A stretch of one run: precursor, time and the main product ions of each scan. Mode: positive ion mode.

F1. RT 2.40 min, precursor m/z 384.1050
384.106:999
366.138:521
368.143:322
340.109:304
366.094:297
368.116:290
370.134:276
365.139:240
350.121:234
190.089:222

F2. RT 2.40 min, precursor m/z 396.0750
378.098:999
380.112:380
380.147:326
378.141:316
336.090:306
379.099:285
313.037:204
378.167:190
379.120:180
353.155:151

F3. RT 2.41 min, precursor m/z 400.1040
382.133:999
384.120:538
383.133:503
384.147:441
340.116:306
354.138:288
385.126:265
382.163:232
243.064:212
357.112:183

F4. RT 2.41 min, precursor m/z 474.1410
312.132:999
295.107:858
163.037:522
270.075:431
458.168:387
456.168:272
456.133:258
304.099:248
458.085:247
295.121:244

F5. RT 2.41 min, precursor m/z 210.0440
185.069:999
184.075:666
195.081:633
194.076:505
169.079:452
183.065:405
197.082:388
182.097:386
181.029:361
170.059:326

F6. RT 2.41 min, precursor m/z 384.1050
340.106:999
366.136:744
368.108:560
368.127:553
369.150:540
366.093:487
366.173:468
370.130:468
368.168:412
279.102:398

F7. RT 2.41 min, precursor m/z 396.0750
378.096:999
380.114:832
379.099:401
378.131:279
381.114:254
340.100:248
353.118:224
356.049:215
378.152:206
336.089:196

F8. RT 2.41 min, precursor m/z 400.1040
382.130:999
384.151:819
381.148:719
386.120:518
384.126:435
383.167:422
342.137:370
360.068:284
297.098:267
368.109:259

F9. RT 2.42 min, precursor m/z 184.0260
158.060:999
156.083:889
157.081:710
157.067:478
155.074:459
170.062:405
130.066:366
166.066:363
158.090:357
128.057:319

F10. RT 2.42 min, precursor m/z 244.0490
122.061:999
215.066:686
197.060:637
202.086:637
230.078:533
216.104:491
226.086:472
134.061:378
228.071:371
136.068:364

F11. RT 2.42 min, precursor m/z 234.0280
195.088:999
216.063:567
219.079:399
218.078:277
216.100:253
217.063:236
192.064:214
190.087:203
188.071:148
177.100:129

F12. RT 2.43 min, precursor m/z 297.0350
216.957:999
269.080:498
187.038:487
257.986:461
280.098:454
282.113:395
137.024:390
193.050:285
279.065:250
250.089:249

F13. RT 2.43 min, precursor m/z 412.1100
394.137:999
397.153:466
394.175:437
396.101:414
396.153:395
398.152:321
396.133:309
395.122:300
163.040:259
352.116:252

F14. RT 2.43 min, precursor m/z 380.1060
380.109:999
163.040:291
362.115:205
364.123:203
364.148:182
333.138:147
362.155:141
366.131:124
191.086:113
135.046:105

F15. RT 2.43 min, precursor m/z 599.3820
599.389:999
499.293:100
184.167:63
582.142:59
249.067:56
298.198:56
216.120:56
406.072:55
543.008:54
559.065:51

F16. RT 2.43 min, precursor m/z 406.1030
379.148:999
390.147:595
388.135:538
361.139:485
214.123:384
390.109:380
388.109:317
391.142:313
388.157:298
390.167:268

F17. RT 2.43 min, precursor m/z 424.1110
408.144:999
230.114:616
409.142:540
407.133:505
383.009:492
384.050:458
408.105:433
378.132:394
406.163:384
407.079:384

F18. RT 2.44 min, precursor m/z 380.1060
163.038:999
364.145:332
199.062:308
135.045:269
362.152:203
363.150:196
362.123:186
145.030:178
366.138:163
361.122:160

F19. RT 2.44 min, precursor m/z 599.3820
599.390:999
313.011:134
584.095:101
298.193:79
583.111:70
404.124:69
455.007:61
302.196:56
567.033:53
184.171:53

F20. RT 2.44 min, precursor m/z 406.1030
388.118:999
390.133:690
389.146:650
388.143:608
406.099:497
388.173:480
390.164:414
389.117:394
387.126:312
392.120:307

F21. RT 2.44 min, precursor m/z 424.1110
408.145:999
406.140:978
408.173:626
409.149:534
388.114:532
408.113:436
383.014:409
342.046:396
405.106:375
380.113:333

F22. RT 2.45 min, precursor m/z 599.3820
599.391:999
184.170:116
298.199:109
574.118:84
555.127:63
385.265:61
452.172:60
584.179:53
508.985:50
518.141:48

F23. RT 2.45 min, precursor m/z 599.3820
599.388:999
216.125:179
332.028:96
567.111:93
356.010:93
407.097:89
412.044:87
147.043:83
244.092:80
191.068:74

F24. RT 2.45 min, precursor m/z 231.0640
216.066:999
188.070:795
216.106:548
203.089:537
202.089:522
214.051:515
204.100:487
215.087:433
186.089:425
160.077:411

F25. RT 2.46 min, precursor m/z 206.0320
152.083:999
187.086:898
178.087:638
163.041:517
190.086:443
146.059:426
189.067:384
187.048:380
159.091:344
161.077:338

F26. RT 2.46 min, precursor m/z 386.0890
368.111:999
370.123:944
368.149:895
369.143:817
370.146:453
386.091:435
369.110:375
347.002:291
371.126:290
370.093:275

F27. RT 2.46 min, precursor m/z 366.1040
350.148:999
350.104:946
351.137:650
349.124:568
347.124:499
348.124:431
307.088:379
352.120:367
349.095:293
327.099:293

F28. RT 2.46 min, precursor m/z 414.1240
375.125:999
397.106:396
397.147:333
396.145:300
399.131:285
382.126:285
398.119:261
354.127:256
398.138:256
318.099:250

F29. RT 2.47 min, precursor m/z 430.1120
136.062:999
430.109:554
163.041:431
268.103:350
414.157:306
415.147:254
383.125:198
391.104:195
412.140:190
413.118:164

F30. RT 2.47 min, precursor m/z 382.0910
366.136:999
363.132:960
365.119:949
366.115:765
363.094:656
365.150:640
364.130:593
340.112:548
293.090:486
367.103:416

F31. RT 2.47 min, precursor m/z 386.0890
367.129:999
370.129:988
345.119:962
368.109:937
371.139:923
368.153:835
370.161:709
369.117:622
369.146:619
372.129:603

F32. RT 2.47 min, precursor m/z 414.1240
414.120:999
375.127:647
397.149:361
398.139:272
396.133:231
396.155:221
399.110:221
396.104:206
398.109:180
398.167:177

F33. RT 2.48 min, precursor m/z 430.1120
136.062:999
430.111:254
268.101:195
391.098:181
415.125:153
384.147:145
414.120:137
412.142:133
416.147:123
163.039:118

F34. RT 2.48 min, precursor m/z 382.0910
365.118:999
366.134:894
366.097:868
367.127:624
364.147:507
364.124:482
363.106:380
321.121:372
364.086:371
323.115:341

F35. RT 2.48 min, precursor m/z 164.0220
146.059:999
136.075:760
135.045:717
145.026:508
121.054:402
162.056:382
149.080:339
148.041:318
123.042:294
135.067:291

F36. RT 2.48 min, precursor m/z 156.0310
130.066:999
129.071:719
128.060:702
114.044:563
116.052:533
78.036:447
154.066:437
129.058:396
117.059:394

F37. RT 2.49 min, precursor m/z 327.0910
310.108:999
327.095:941
312.123:938
309.123:899
312.081:440
268.096:389
311.109:295
308.134:287
308.098:275
284.125:254

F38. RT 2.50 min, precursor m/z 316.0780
300.123:999
316.080:670
298.106:607
300.085:579
256.098:500
301.120:482
190.100:346
302.100:335
298.072:329
298.140:318

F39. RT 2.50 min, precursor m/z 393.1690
378.098:999
378.135:528
376.139:344
374.122:228
377.105:203
375.160:198
377.151:191
378.162:180
350.106:168
347.133:163

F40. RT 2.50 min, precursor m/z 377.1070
163.039:999
199.060:400
243.088:312
145.028:241
360.142:202
319.082:200
377.102:165
358.162:160
359.125:153
135.043:147

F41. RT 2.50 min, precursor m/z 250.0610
215.082:999
232.099:976
207.088:906
233.095:839
204.062:536
161.064:488
150.055:473
234.115:461
234.069:406
209.001:404

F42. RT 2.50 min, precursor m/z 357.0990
340.120:999
338.104:410
338.140:386
339.132:368
339.096:363
342.121:350
340.085:334
341.122:284
342.143:279
341.145:275

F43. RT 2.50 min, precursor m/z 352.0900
336.124:999
337.118:871
277.121:484
335.102:477
334.120:430
333.110:422
306.128:394
333.147:381
338.102:372
292.127:364

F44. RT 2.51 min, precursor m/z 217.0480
217.050:999
202.087:610
202.050:482
174.090:407
175.087:365
189.104:312
200.069:307
201.046:305
141.011:303
174.055:295

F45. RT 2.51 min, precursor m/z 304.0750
286.107:999
288.122:693
288.092:548
258.116:415
285.125:371
272.092:364
244.098:298
304.075:291
246.114:286
259.108:256

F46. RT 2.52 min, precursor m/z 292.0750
274.109:999
246.112:563
276.122:464
232.087:455
232.105:370
250.108:348
275.096:317
278.107:311
277.118:287
276.097:254

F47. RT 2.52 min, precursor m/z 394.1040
376.117:999
378.142:700
378.093:609
350.155:607
377.142:576
350.123:496
377.121:437
378.118:403
376.139:402
375.153:393

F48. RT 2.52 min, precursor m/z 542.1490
350.107:999
526.137:389
524.142:372
350.092:336
350.990:287
116.105:271
524.220:261
351.101:241
489.149:222
527.144:221

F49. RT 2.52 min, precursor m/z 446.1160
429.093:999
428.141:952
428.174:909
429.170:862
427.137:587
163.038:574
407.036:551
431.173:541
412.128:535
388.077:517

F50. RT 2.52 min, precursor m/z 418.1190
400.139:999
401.130:763
403.153:719
402.142:689
386.129:468
360.134:453
400.161:443
399.133:438
376.127:430
401.101:423

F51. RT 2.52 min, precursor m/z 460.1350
460.134:999
163.038:810
124.038:309
442.181:300
269.091:264
298.094:260
271.108:259
313.135:250
444.159:248
299.096:224

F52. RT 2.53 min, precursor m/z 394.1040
378.130:999
377.132:721
379.124:642
376.139:626
378.160:586
380.121:445
336.086:384
350.106:348
331.095:336
353.106:336

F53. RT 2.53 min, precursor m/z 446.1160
430.147:999
428.176:872
163.041:696
400.143:533
145.027:474
428.115:467
429.169:388
400.211:374
292.147:372
431.163:367

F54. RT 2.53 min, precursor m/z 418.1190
418.118:999
402.128:557
400.186:482
402.158:458
401.175:410
399.163:373
403.147:367
400.139:366
376.126:277
314.104:268

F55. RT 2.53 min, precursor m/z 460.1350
163.038:999
271.109:876
442.151:524
124.040:376
444.156:312
269.093:281
441.163:254
135.042:236
443.181:222
414.170:210

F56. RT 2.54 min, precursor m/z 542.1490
350.107:999
542.156:965
350.092:452
525.159:408
177.053:377
188.069:287
459.118:238
499.127:228
322.113:212
352.110:207

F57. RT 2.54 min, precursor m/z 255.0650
177.102:999
237.120:860
240.086:738
240.065:601
240.099:577
215.080:564
239.087:548
230.083:474
212.075:471
229.096:456

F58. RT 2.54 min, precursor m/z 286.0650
270.112:999
257.095:932
269.087:618
244.092:567
268.096:567
270.082:502
226.087:488
242.116:457
256.096:427
267.111:416

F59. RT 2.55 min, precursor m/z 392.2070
374.233:999
375.131:921
374.124:906
376.134:877
377.136:657
215.056:636
374.157:622
373.122:603
347.159:551
378.125:528

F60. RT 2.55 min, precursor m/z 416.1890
216.122:999
375.125:429
159.065:156
217.128:134
400.148:120
183.063:109
376.131:104
123.116:103
398.162:96
242.138:76

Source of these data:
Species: Lecanicillium psalliotae
Instrument: Xevo TQ MS
This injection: medium: coffee; strain: H35
Dataset: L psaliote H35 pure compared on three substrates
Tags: Hyperparasite fungi
Repository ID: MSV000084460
